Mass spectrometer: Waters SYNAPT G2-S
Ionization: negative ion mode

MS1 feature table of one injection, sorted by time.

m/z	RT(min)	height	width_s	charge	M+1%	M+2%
305.8598	7.32	4.9e2	17	-	-	-
117.9276	7.32	4.8e2	16	-	-	-
441.1282	7.32	4.6e2	9	-	-	-
573.1045	7.32	4.4e2	6	-	-	-
188.9305	7.32	4.1e2	13	-	-	-
340.8545	7.32	3.8e2	7	-	-	-
709.3964	7.32	2.9e2	4	-	-	-
567.0834	7.32	2.7e2	5	-	-	-
675.4121	7.34	8.1e2	6	1	49	-
472.0961	7.34	7.7e2	5	-	-	-
473.1786	7.34	7.4e2	8	-	-	-
237.1096	7.34	7.0e2	3	-	-	-
213.0140	7.34	6.9e2	12	-	-	-
341.1968	7.34	6.8e2	14	-	-	-
441.1222	7.34	6.8e2	6	-	-	-
532.1069	7.34	5.9e2	9	-	-	-
436.1190	7.34	5.8e2	6	-	-	-
236.0952	7.34	5.7e2	9	-	-	-
478.1293	7.34	5.7e2	5	-	-	-
729.3298	7.34	4.8e2	4	-	-	-
435.1317	7.34	4.6e2	5	-	-	-
740.3249	7.34	3.9e2	7	-	-	-
535.1484	7.34	3.6e2	9	-	-	-
377.1599	7.36	5.8e2	12	-	-	-
287.1488	7.36	5.8e2	6	-	-	-
449.2157	7.36	3.9e2	7	-	-	-
687.4132	7.36	3.7e2	5	-	-	-
197.1188	7.36	2.9e2	8	-	-	-
145.9396	7.36	2.7e2	10	-	-	-
453.1220	7.36	2.7e2	8	-	-	-
295.1207	7.38	8.1e2	11	-	-	-
427.1823	7.38	6.8e2	11	-	-	-
236.9276	7.38	5.9e2	27	-	-	-
345.1710	7.38	5.6e2	23	-	-	-
225.8957	7.38	4.2e2	16	-	-	-
429.1952	7.38	3.8e2	9	-	-	-
485.1346	7.38	3.7e2	14	-	-	-
342.8370	7.38	3.2e2	7	-	-	-
242.9407	7.38	2.9e2	9	-	-	-
504.1067	7.38	2.9e2	17	-	-	-
